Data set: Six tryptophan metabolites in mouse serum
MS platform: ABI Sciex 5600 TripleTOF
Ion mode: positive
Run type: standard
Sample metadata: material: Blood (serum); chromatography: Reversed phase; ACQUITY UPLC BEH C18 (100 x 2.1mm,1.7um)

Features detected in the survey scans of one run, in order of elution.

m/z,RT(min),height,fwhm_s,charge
675.5434,15.44,2.6e3,14,-
879.5772,15.44,2.3e3,26,-
823.5547,15.48,3.8e3,48,-
765.5618,15.48,2.3e3,26,-
841.5732,15.48,2.1e3,45,-
856.5711,15.48,2.1e3,29,-
890.5799,15.48,1.7e3,26,-
852.5455,15.48,1.7e3,24,-
793.5688,15.52,6.6e3,97,-
878.5620,15.52,5.2e3,33,-
678.4349,15.52,3.0e3,71,-
429.3737,15.52,2.6e3,107,-
827.5399,15.52,2.2e3,36,-
806.4958,15.52,2.1e3,26,-
869.5375,15.52,2.1e3,81,-
796.5464,15.52,1.8e3,24,-
382.2259,15.52,1.7e3,19,-
424.2593,15.56,2.6e3,19,-
780.0814,15.56,2.2e3,21,-
835.5952,15.56,1.9e3,62,-
817.0495,15.56,1.7e3,19,-
622.4081,15.60,3.8e3,14,-
814.5563,15.60,3.3e3,10,-
896.5356,15.60,3.2e3,31,-
793.5962,15.60,2.8e3,26,-
880.5639,15.60,2.8e3,19,-
608.3927,15.60,2.5e3,97,-
754.5382,15.60,2.4e3,76,-
768.5479,15.60,2.4e3,21,-
829.0623,15.60,2.3e3,48,-
826.0412,15.60,1.9e3,24,2
867.5774,15.60,1.8e3,10,-
895.5935,15.60,1.7e3,7,-
828.5520,15.64,7.0e4,112,1
794.5658,15.64,5.0e3,29,-
816.5701,15.64,3.2e3,128,-
732.4465,15.64,2.9e3,43,-
755.5405,15.64,2.1e3,33,-
876.6038,15.64,2.1e3,31,-
766.5701,15.64,2.1e3,19,-
742.5713,15.64,1.8e3,14,-
423.2579,15.68,8.0e3,26,-
704.4497,15.68,3.9e3,17,1
868.5321,15.68,3.7e3,21,-
818.0571,15.68,3.7e3,26,1
779.5414,15.68,2.4e3,52,-
425.2508,15.68,2.1e3,29,-
762.5818,15.68,1.8e3,24,-
480.2824,15.68,1.6e3,19,-
792.5769,15.72,1.4e4,152,-
524.3728,15.72,5.3e3,12,-
764.5609,15.72,4.0e3,81,-
870.5446,15.72,3.6e3,26,1
424.2536,15.72,2.9e3,10,-
775.5687,15.72,2.9e3,29,-
430.7513,15.72,2.8e3,45,-
839.5475,15.72,2.6e3,10,-
797.5830,15.72,2.4e3,24,-
285.2796,15.72,1.8e3,19,-
882.5819,15.72,1.7e3,26,-
804.0174,15.76,4.1e3,29,-
398.7650,15.76,3.1e3,33,-
896.5467,15.76,2.7e3,31,1
468.3915,15.76,2.2e3,19,-
823.0318,15.76,2.1e3,36,-
892.5885,15.76,1.9e3,19,-
380.3364,15.76,1.8e3,14,-
416.2772,15.76,1.8e3,45,-
648.4226,15.76,1.8e3,33,-
810.5884,15.80,8.7e3,202,-
835.5285,15.80,4.3e3,26,1
804.0287,15.80,3.4e3,10,-
429.3206,15.80,3.0e3,26,-
894.6130,15.80,2.3e3,14,-
772.5634,15.80,2.1e3,12,-
385.2912,15.80,2.1e3,12,-
852.5907,15.80,2.0e3,21,-
906.4981,15.80,1.6e3,31,-
849.5590,15.84,3.0e3,43,-
424.3656,15.84,2.9e3,14,-
400.7643,15.84,2.6e3,48,-
783.6345,15.84,2.4e3,74,-
124.9641,15.84,2.0e3,233,-
386.1722,15.84,1.8e3,14,-
431.2580,15.84,1.6e3,17,-
844.5314,15.88,4.2e3,116,-
768.5529,15.88,4.1e3,78,-
594.4490,15.88,3.8e3,14,1
803.9915,15.88,3.8e3,17,-
778.5482,15.88,3.6e3,29,-
886.5062,15.88,1.6e3,17,-
806.0630,15.88,1.6e3,24,-
878.5453,15.92,5.6e3,17,-
344.2897,15.92,4.6e3,36,-
849.5702,15.92,3.5e3,36,-
928.4799,15.92,2.7e3,7,1
796.5171,15.92,2.4e3,31,-
840.5562,15.92,2.4e3,14,-
797.5175,15.92,2.4e3,17,-
827.5438,15.92,2.2e3,26,-
